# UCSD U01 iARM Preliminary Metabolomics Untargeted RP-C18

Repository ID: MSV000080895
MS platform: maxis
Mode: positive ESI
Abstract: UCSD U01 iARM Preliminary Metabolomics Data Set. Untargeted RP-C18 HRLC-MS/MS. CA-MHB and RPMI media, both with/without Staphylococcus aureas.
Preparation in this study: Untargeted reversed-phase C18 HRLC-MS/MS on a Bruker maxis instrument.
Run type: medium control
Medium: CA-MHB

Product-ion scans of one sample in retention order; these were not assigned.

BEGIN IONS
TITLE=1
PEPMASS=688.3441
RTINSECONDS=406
116.071 290
183.149 971
184.151 129
211.142 512
212.146 167
268.071 386
326.208 170
335.151 999
336.152 248
363.143 671
364.146 160
460.196 208
543.149 75
622.020 85
END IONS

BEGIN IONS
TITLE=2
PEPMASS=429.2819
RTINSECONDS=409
113.067 102
119.086 125
170.024 124
186.836 104
193.124 108
232.925 138
266.012 109
284.988 113
285.096 122
298.817 111
365.284 106
382.682 155
387.233 344
429.281 999
END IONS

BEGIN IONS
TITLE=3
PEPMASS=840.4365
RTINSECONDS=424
183.152 146
229.153 999
273.137 107
307.084 127
374.163 521
375.159 165
402.154 488
403.155 146
439.292 252
440.288 131
499.207 230
500.206 135
644.012 127
764.566 107
END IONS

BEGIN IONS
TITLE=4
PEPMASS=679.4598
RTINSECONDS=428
193.077 43
229.160 66
282.230 42
291.132 42
303.994 38
310.913 41
311.962 41
326.207 50
333.896 40
347.216 38
367.422 56
455.270 38
673.813 44
679.458 999
END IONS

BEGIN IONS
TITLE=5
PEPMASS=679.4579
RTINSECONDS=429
194.843 36
196.824 36
253.233 39
275.118 43
312.053 37
312.267 35
322.749 38
326.212 56
352.813 34
369.185 41
439.201 39
490.724 38
614.737 36
679.461 999
END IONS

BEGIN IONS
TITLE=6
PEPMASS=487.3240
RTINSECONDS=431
108.092 100
135.006 115
180.930 95
186.923 94
210.043 103
229.148 91
235.178 99
236.060 94
275.204 105
314.904 112
324.855 119
418.172 106
445.281 126
487.320 999
END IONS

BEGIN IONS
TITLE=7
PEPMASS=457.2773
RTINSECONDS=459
89.061 114
135.001 87
180.941 100
205.932 93
271.212 89
283.186 93
303.128 103
309.002 112
321.061 93
326.107 92
332.898 112
366.406 166
385.245 90
457.273 999
END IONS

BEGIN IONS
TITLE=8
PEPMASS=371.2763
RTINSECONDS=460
66.012 112
95.090 128
124.087 117
175.157 137
199.025 146
222.223 115
241.979 117
283.262 333
283.293 110
288.121 102
307.010 108
329.952 108
350.148 134
371.276 999
END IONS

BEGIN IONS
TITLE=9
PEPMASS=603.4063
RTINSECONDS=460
133.086 94
144.991 85
157.124 102
200.044 85
229.160 97
234.186 99
261.853 93
330.100 100
333.014 91
399.233 88
430.275 93
459.287 115
466.700 90
603.408 999
END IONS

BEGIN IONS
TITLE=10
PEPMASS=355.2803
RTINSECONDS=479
90.975 91
96.923 113
99.072 91
111.083 98
114.067 115
162.096 80
247.046 104
249.172 82
281.149 106
286.255 102
311.351 79
353.179 77
353.268 173
355.282 999
END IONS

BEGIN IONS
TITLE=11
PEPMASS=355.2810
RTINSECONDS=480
93.065 68
97.103 93
103.056 93
105.062 111
107.060 74
126.086 79
149.128 80
191.242 76
220.942 88
237.137 76
244.071 83
303.135 74
353.251 70
355.281 999
END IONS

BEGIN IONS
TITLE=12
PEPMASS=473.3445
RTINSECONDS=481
99.082 52
159.121 50
164.926 74
170.964 53
233.192 50
238.915 51
244.863 63
263.135 48
264.753 47
315.137 48
351.127 52
355.143 51
470.125 65
473.343 999
END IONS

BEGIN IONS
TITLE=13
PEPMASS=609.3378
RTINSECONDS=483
140.071 27
149.028 21
190.124 26
219.140 32
263.167 21
274.137 21
287.002 25
355.064 24
373.191 32
468.015 23
472.766 22
606.422 39
607.321 48
609.339 999
END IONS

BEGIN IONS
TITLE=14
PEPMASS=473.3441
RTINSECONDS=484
90.981 95
140.962 116
149.132 97
185.158 80
191.115 78
198.865 79
263.141 88
267.249 82
269.125 78
278.937 79
369.250 87
410.263 82
425.280 84
473.342 999
END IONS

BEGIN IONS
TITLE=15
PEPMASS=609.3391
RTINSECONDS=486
107.971 205
140.086 156
157.116 147
171.065 177
177.116 140
211.146 147
298.886 154
311.260 149
313.259 151
364.718 156
379.237 165
527.270 147
607.323 161
609.338 999
END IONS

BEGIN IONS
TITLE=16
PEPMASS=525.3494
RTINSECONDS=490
97.066 108
117.093 150
133.084 159
151.100 108
177.117 119
183.215 138
199.188 101
201.187 112
327.195 162
399.209 101
429.282 159
460.541 101
494.205 101
525.352 999
END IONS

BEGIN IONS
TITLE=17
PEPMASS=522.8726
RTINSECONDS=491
109.079 628
117.090 999
133.086 649
154.998 762
175.136 773
177.108 700
190.064 773
229.103 669
242.769 679
292.810 608
311.259 649
328.048 844
376.239 659
460.801 618
END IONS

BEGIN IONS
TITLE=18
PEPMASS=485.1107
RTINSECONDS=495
80.952 999
133.096 609
156.141 404
167.144 410
179.015 410
183.059 438
187.097 445
211.102 445
256.155 404
283.815 424
300.055 616
301.058 410
361.385 438
455.826 575
END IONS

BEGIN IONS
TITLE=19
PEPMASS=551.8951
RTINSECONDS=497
95.092 603
117.090 999
143.101 603
162.063 594
175.131 692
176.133 594
201.103 692
233.175 603
283.139 712
313.193 623
367.175 633
390.271 831
402.210 692
447.289 772
END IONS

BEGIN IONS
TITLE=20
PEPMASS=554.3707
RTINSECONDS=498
80.950 74
99.083 87
110.073 78
117.093 141
118.096 77
133.083 72
140.958 83
175.136 72
186.130 85
313.210 80
389.255 99
447.290 87
466.777 75
554.366 999
END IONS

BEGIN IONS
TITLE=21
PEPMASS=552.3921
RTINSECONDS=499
96.089 508
117.089 819
123.119 590
125.139 516
133.056 516
139.907 516
156.087 639
175.135 557
254.827 557
265.167 581
308.765 540
335.154 639
435.146 581
550.623 999
END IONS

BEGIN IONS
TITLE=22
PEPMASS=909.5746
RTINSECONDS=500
99.080 77
124.091 84
175.129 58
233.171 55
272.878 70
418.242 65
767.485 76
779.498 54
781.152 61
802.886 60
831.067 74
899.613 66
906.616 85
909.578 999
END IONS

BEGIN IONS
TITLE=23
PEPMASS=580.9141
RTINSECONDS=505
81.072 547
91.057 582
115.077 617
117.093 999
119.089 565
119.107 669
125.099 669
125.134 608
137.137 547
175.132 599
246.091 591
263.133 782
372.240 695
389.254 678
END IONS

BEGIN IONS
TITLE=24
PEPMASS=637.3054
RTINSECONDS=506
147.117 94
239.047 55
337.023 313
393.086 324
394.090 54
469.116 63
525.179 350
526.183 92
581.243 999
582.245 313
583.249 64
637.305 281
END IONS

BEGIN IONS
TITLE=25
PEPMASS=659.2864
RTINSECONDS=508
136.061 16
188.099 11
261.991 12
391.158 28
395.096 11
526.191 12
566.240 11
582.252 28
583.248 33
584.251 12
639.310 22
639.387 13
640.350 12
659.286 999
END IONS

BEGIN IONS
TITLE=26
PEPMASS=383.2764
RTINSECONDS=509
79.905 48
107.054 69
148.963 55
167.046 55
171.117 49
207.124 70
209.007 87
215.133 63
221.095 56
267.081 61
268.874 72
323.156 59
381.326 130
383.275 999
END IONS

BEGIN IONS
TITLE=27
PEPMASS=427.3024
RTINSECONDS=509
116.980 37
128.957 34
182.914 39
210.966 35
248.019 44
258.755 41
284.087 40
315.113 42
347.212 34
353.254 42
357.098 35
381.295 34
425.290 37
427.301 999
END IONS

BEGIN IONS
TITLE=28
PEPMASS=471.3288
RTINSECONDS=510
118.089 68
133.975 69
142.947 61
184.884 64
205.057 61
212.172 57
213.027 67
233.125 59
241.924 68
340.221 67
370.256 60
371.764 56
422.415 67
471.328 999
END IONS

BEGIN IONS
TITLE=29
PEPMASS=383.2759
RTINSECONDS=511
85.011 113
107.019 104
147.124 115
166.061 89
191.069 99
213.163 86
215.139 148
228.892 94
244.130 84
244.876 88
252.045 83
367.335 94
381.346 89
383.275 999
END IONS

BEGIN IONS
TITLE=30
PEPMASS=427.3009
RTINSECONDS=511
101.066 63
107.084 70
107.965 67
129.099 61
157.014 60
164.923 64
185.892 72
194.158 69
199.042 73
243.071 67
285.073 63
327.282 73
371.163 65
427.302 999
END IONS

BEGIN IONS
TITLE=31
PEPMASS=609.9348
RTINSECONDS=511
117.091 999
157.134 364
175.131 679
186.126 349
255.155 470
291.217 514
310.305 393
313.191 383
366.003 354
389.257 461
447.356 373
487.322 407
563.384 422
565.557 349
END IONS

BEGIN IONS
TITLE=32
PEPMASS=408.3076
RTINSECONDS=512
94.028 164
108.042 98
122.060 111
150.091 135
152.072 82
164.107 106
178.121 361
192.139 133
206.153 191
221.174 121
248.161 124
250.177 999
251.181 268
266.173 287
END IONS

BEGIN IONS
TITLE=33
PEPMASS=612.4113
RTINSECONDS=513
115.076 50
117.092 78
129.069 40
175.132 74
201.165 41
209.119 40
233.171 64
282.280 76
505.344 61
554.372 45
555.871 43
609.338 94
610.348 58
612.408 999
END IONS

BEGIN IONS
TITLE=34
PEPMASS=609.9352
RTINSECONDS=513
117.090 999
157.121 466
177.148 412
186.122 491
221.169 454
234.173 515
250.177 745
282.278 563
299.300 642
310.308 436
341.193 551
451.832 472
504.185 436
563.381 497
END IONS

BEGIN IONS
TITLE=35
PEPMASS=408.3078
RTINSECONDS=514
108.041 231
122.060 242
136.072 134
137.082 189
142.992 152
150.089 191
164.106 468
178.119 290
192.135 145
206.151 193
234.184 138
250.178 999
251.180 382
266.174 573
END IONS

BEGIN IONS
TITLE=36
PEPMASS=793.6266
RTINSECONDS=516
136.076 117
150.088 160
178.121 212
206.150 194
220.165 222
221.174 473
222.178 232
236.159 454
248.166 215
250.178 999
252.189 129
253.170 118
266.170 358
362.297 169
END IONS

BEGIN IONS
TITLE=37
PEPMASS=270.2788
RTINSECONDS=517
83.089 88
109.097 77
129.058 86
132.065 97
142.040 107
148.088 88
186.103 96
212.099 89
230.139 131
230.149 115
251.891 102
253.072 81
261.123 81
270.277 999
END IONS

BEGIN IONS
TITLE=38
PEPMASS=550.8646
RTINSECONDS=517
87.044 999
115.969 682
117.089 427
150.098 496
177.119 613
203.157 461
233.174 641
299.056 889
341.199 717
371.242 448
396.751 469
399.236 744
530.348 709
537.420 599
END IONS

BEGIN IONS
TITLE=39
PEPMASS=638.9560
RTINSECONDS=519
101.098 563
102.070 570
117.094 999
157.121 577
175.134 804
191.123 476
233.175 543
313.197 650
328.401 483
340.786 543
487.322 563
563.482 496
576.412 483
637.388 623
END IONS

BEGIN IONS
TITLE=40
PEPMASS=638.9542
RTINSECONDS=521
115.080 692
133.098 663
162.920 711
175.133 903
177.133 663
209.125 759
221.143 634
244.164 730
260.722 730
313.198 999
447.285 768
507.283 692
514.409 653
563.369 922
END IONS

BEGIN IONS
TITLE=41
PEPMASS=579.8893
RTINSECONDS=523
87.045 999
87.058 505
111.121 368
161.030 345
203.127 811
341.190 537
359.204 737
381.292 415
417.242 337
475.281 337
519.280 450
533.338 380
559.356 443
559.871 357
END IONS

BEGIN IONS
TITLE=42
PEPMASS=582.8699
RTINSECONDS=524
97.107 173
140.077 220
200.129 228
235.179 171
251.063 184
266.176 176
282.318 210
341.191 212
418.261 194
419.276 212
558.015 264
559.357 396
559.865 308
582.867 999
END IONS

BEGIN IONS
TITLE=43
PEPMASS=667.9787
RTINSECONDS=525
115.076 300
117.091 875
175.133 636
186.125 400
233.176 495
255.159 257
284.812 216
291.215 188
429.283 181
447.289 291
487.319 306
603.408 184
621.411 328
622.029 999
END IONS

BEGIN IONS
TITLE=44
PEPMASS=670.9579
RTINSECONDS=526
99.084 58
117.092 95
175.132 40
233.170 75
255.162 45
291.215 42
331.216 47
371.240 72
389.255 37
487.317 35
503.321 39
621.419 36
669.441 54
670.956 999
END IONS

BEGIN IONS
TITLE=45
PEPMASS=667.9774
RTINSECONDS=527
101.070 325
117.092 906
175.133 976
186.125 465
233.175 685
255.158 372
291.214 368
313.201 643
371.239 426
389.253 585
429.287 372
621.409 341
622.030 999
665.477 341
END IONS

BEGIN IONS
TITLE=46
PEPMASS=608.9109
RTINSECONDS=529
87.047 999
175.135 228
203.127 340
255.150 274
261.169 243
300.305 243
359.197 433
399.234 444
475.278 312
559.866 298
565.562 356
588.382 791
588.882 349
591.362 228
END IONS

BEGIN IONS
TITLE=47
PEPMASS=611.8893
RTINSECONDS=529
87.045 68
87.059 54
282.281 65
310.306 65
341.186 58
417.245 70
588.389 152
588.886 114
589.390 102
589.880 55
591.376 57
609.338 140
610.351 82
611.890 999
END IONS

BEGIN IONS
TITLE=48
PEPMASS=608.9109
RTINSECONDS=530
82.944 313
87.047 999
203.127 400
242.277 421
254.187 321
341.194 443
355.062 434
359.208 634
417.246 534
475.286 469
573.366 500
588.380 695
591.385 434
592.407 317
END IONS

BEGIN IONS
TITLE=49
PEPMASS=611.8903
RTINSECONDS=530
87.047 281
88.050 166
285.007 204
302.137 156
465.440 160
475.286 170
533.338 202
559.363 160
588.382 485
588.891 196
589.402 168
609.341 338
610.339 273
611.889 999
END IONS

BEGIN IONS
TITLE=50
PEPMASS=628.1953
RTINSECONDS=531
223.064 704
224.065 147
225.044 397
281.052 145
285.010 426
286.009 199
299.060 779
300.062 155
355.070 999
356.072 420
357.067 197
359.028 335
371.102 252
372.101 145
END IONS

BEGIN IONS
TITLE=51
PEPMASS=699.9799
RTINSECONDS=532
115.078 43
117.093 166
157.106 42
175.132 49
233.178 62
371.235 47
389.249 71
447.296 53
447.370 41
487.322 60
545.357 47
563.374 97
698.464 111
699.978 999
END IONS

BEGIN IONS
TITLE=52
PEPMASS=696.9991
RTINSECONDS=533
117.093 999
119.096 186
175.133 930
233.176 474
313.201 192
351.039 170
371.242 262
389.254 252
429.285 252
487.326 172
488.323 170
505.343 204
545.364 371
563.382 244
END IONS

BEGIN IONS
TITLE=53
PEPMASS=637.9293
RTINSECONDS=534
87.046 999
88.048 285
117.092 382
145.088 283
184.887 230
200.119 281
203.127 566
229.139 256
261.168 253
417.245 374
533.329 298
617.402 845
617.909 467
631.394 266
END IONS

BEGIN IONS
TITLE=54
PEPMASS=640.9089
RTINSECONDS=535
87.046 115
91.067 45
147.105 47
233.174 53
310.318 45
311.310 80
475.286 55
477.303 48
488.318 53
588.384 82
617.402 98
617.909 73
618.406 108
640.910 999
END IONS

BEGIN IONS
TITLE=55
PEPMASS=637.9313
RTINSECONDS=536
87.048 999
88.051 199
89.053 236
117.091 314
184.900 190
186.123 194
203.133 264
255.155 190
332.250 166
341.193 164
420.360 210
424.892 173
617.409 266
617.901 183
END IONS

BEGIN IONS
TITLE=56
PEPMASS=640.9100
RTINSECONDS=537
87.047 159
99.082 153
127.074 151
157.124 151
177.106 142
195.927 159
329.347 166
429.283 214
533.328 157
617.406 321
618.407 148
638.766 177
638.992 151
640.911 999
END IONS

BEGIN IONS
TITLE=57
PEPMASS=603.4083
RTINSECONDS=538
131.090 75
156.114 79
157.121 128
175.122 69
177.135 172
185.012 65
245.836 69
248.060 69
286.754 89
371.237 88
429.281 90
582.376 117
601.416 72
603.407 999
END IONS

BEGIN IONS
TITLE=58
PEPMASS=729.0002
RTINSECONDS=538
99.082 48
117.091 41
175.131 102
186.123 46
233.177 88
255.158 30
292.218 30
313.197 48
331.215 24
429.279 25
621.396 24
669.429 25
727.477 80
729.001 999
END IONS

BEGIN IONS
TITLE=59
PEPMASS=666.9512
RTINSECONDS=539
87.046 999
99.080 125
117.091 194
175.133 135
203.130 596
233.172 170
341.194 216
400.238 130
417.245 268
457.283 146
475.277 180
591.369 176
622.030 221
646.423 364
END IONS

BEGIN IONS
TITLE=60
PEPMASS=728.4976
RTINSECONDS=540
115.076 33
117.091 104
118.093 26
175.134 62
176.137 23
186.125 48
233.173 36
255.156 23
291.218 24
621.423 28
622.421 26
669.432 28
679.458 24
728.496 999
END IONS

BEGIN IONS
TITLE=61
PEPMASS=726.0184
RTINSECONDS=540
117.092 886
118.096 236
157.100 296
157.124 251
175.132 786
186.126 228
233.175 999
255.158 420
291.214 317
313.198 435
331.206 322
389.255 239
390.254 264
447.283 256
END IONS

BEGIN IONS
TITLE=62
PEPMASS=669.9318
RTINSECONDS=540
87.047 211
139.076 39
145.084 39
203.126 82
261.169 44
341.197 46
573.363 38
591.375 57
617.402 42
646.427 199
646.927 52
647.430 64
649.410 47
669.930 999
END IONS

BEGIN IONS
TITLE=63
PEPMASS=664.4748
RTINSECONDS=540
87.047 999
117.093 756
175.134 347
203.126 363
233.176 330
255.157 277
291.216 260
341.190 296
359.207 274
495.258 453
533.330 402
539.998 301
622.029 751
649.410 366
END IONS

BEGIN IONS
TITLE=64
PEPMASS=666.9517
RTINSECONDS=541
87.047 999
203.127 406
204.129 276
233.176 231
261.168 237
341.197 364
359.203 201
417.235 239
475.282 389
533.334 214
617.909 218
622.028 890
646.424 488
646.929 421
END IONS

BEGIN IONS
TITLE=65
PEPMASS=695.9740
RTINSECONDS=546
87.046 999
117.092 379
145.090 448
157.123 245
200.123 337
203.130 423
233.173 323
261.169 614
475.288 207
533.328 241
591.369 214
675.445 693
675.947 320
676.952 201
END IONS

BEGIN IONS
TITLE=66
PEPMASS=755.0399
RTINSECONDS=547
115.075 242
117.092 858
167.055 159
175.133 999
215.148 155
233.175 483
255.153 179
313.196 147
371.244 150
429.286 204
447.291 274
505.336 253
565.520 178
662.457 148
END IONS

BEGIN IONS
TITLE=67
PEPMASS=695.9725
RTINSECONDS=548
87.045 999
115.078 496
157.122 509
175.133 609
178.126 559
203.129 698
254.821 496
261.168 641
320.227 515
475.286 559
534.327 540
675.449 484
675.953 867
676.457 672
END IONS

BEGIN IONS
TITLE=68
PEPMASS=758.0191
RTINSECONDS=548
115.079 56
117.090 147
175.133 99
186.124 53
195.004 195
233.174 93
273.170 63
291.216 90
371.236 56
565.516 96
566.517 54
567.516 42
756.513 151
758.021 999
END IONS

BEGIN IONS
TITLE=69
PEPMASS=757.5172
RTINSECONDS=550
117.089 102
118.096 103
149.047 122
195.003 479
299.059 128
331.209 96
359.018 113
387.238 92
505.337 90
564.379 96
565.522 201
566.518 125
587.497 97
757.517 999
END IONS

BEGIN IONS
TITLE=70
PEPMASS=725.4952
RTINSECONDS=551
87.047 999
88.049 214
117.093 343
175.134 270
200.122 200
203.130 785
229.139 196
261.172 205
359.207 249
417.243 508
475.286 249
675.956 200
704.470 330
725.485 221
END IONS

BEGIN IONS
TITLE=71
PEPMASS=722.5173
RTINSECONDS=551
87.046 999
99.083 188
117.091 448
145.085 448
175.137 188
200.125 229
203.129 551
229.140 196
233.175 184
261.172 214
291.216 179
417.252 248
475.282 323
589.358 266
END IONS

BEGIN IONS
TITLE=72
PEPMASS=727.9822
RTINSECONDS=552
87.048 222
145.087 58
203.131 130
233.174 50
261.172 58
319.219 46
359.199 85
443.314 50
704.474 79
704.981 72
705.490 45
705.973 61
726.175 57
727.982 999
END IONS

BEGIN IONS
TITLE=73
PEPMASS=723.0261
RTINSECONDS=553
87.047 999
88.048 182
115.080 161
117.095 297
145.089 252
157.125 171
200.125 386
203.132 679
261.176 153
291.212 236
341.206 171
399.240 173
417.255 150
533.333 218
END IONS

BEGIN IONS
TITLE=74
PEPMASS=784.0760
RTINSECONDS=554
99.085 167
115.079 203
117.094 999
118.092 240
175.137 484
186.130 464
233.179 618
255.157 208
291.219 173
447.303 250
505.346 228
545.372 334
564.385 177
737.506 185
END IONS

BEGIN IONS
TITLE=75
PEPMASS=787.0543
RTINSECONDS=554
87.048 53
99.085 71
115.078 81
117.093 129
175.135 93
215.148 68
233.179 105
244.167 90
313.203 61
371.237 82
429.293 56
503.329 53
785.545 158
787.055 999
END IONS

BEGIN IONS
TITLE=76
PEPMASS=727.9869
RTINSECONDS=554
87.047 174
145.088 133
186.129 107
196.872 101
203.132 142
350.955 101
399.242 109
531.323 104
533.332 109
646.962 105
704.489 200
704.988 124
707.472 127
727.988 999
END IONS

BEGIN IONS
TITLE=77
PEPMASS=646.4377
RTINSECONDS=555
87.047 152
97.109 86
117.097 162
157.123 187
341.193 102
359.211 88
430.288 85
487.335 90
527.387 99
528.376 83
565.391 84
623.436 172
626.904 104
646.439 999
END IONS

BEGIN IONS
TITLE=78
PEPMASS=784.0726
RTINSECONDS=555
87.044 491
115.078 594
117.094 999
157.106 528
175.138 890
186.128 586
212.071 301
215.154 319
233.181 376
313.206 712
342.776 373
389.261 385
447.295 359
563.391 422
END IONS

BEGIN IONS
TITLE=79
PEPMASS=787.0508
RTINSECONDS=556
99.083 71
117.093 162
157.127 58
175.138 141
186.130 83
206.146 48
233.179 72
244.170 51
371.244 58
487.319 56
517.144 45
779.099 50
785.534 136
787.052 999
END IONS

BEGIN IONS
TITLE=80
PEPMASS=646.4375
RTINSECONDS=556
107.966 126
135.082 130
148.967 111
151.012 120
157.129 148
184.888 165
200.123 123
203.132 143
229.147 120
229.218 110
376.199 120
463.253 120
642.735 138
646.439 999
END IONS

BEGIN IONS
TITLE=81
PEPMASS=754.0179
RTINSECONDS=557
87.047 999
117.093 403
145.088 277
175.132 182
200.125 199
203.129 514
255.155 152
291.214 160
341.197 160
475.288 171
533.333 157
591.384 207
733.491 170
733.995 369
END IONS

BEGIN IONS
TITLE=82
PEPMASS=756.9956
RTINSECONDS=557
87.046 153
195.005 176
203.130 74
242.851 47
261.168 78
341.199 68
475.287 56
533.327 50
565.531 79
566.521 48
707.448 55
733.997 66
734.495 63
756.996 999
END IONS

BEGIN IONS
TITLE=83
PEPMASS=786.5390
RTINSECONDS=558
87.046 128
115.077 152
117.092 262
233.174 117
313.196 217
346.145 184
371.241 134
389.249 239
445.292 94
447.313 101
737.507 100
738.506 159
756.996 102
786.544 999
END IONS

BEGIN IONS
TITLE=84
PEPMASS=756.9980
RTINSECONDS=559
87.047 114
107.971 45
200.122 122
203.131 101
255.155 55
261.168 81
418.255 52
516.321 48
631.393 43
647.393 59
649.406 58
733.489 80
733.997 114
756.996 999
END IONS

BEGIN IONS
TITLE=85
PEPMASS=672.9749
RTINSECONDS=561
99.082 484
117.090 315
144.082 401
157.123 999
198.867 295
215.165 346
295.190 326
527.321 330
652.445 401
652.945 354
669.225 291
669.930 385
670.923 315
671.021 409
END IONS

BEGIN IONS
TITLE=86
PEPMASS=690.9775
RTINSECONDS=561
95.854 93
99.079 86
157.128 113
160.117 86
185.891 152
238.859 86
273.949 103
354.271 84
429.282 101
505.333 83
661.436 147
669.451 128
689.459 326
690.977 999
END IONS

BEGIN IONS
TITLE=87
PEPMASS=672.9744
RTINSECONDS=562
79.055 368
115.076 399
117.088 510
157.127 999
206.140 383
215.167 434
263.086 343
342.795 404
349.248 363
652.456 368
653.496 394
654.953 348
670.465 399
671.443 525
END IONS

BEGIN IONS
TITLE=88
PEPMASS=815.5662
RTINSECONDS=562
117.094 219
157.131 47
175.132 160
233.177 85
255.160 68
284.813 70
313.200 74
389.251 67
429.282 49
505.873 51
545.371 67
619.406 56
650.423 53
815.566 999
END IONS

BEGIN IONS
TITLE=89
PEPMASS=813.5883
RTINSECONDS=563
115.079 337
117.092 787
173.119 161
175.136 999
186.127 298
203.125 235
215.142 316
233.178 637
268.117 161
291.218 238
332.216 189
389.253 316
447.298 272
809.457 159
END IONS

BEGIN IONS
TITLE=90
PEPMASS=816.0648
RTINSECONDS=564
117.095 120
118.095 49
174.122 55
175.135 110
186.127 142
197.120 51
233.176 131
244.173 73
447.295 56
466.816 53
603.407 63
786.027 58
814.555 167
816.066 999
END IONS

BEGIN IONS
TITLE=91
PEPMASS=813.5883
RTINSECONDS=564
116.079 482
117.095 654
157.104 753
175.133 999
186.126 424
233.177 462
244.170 571
273.186 626
313.194 332
371.242 523
429.287 318
505.332 315
727.467 363
786.019 332
END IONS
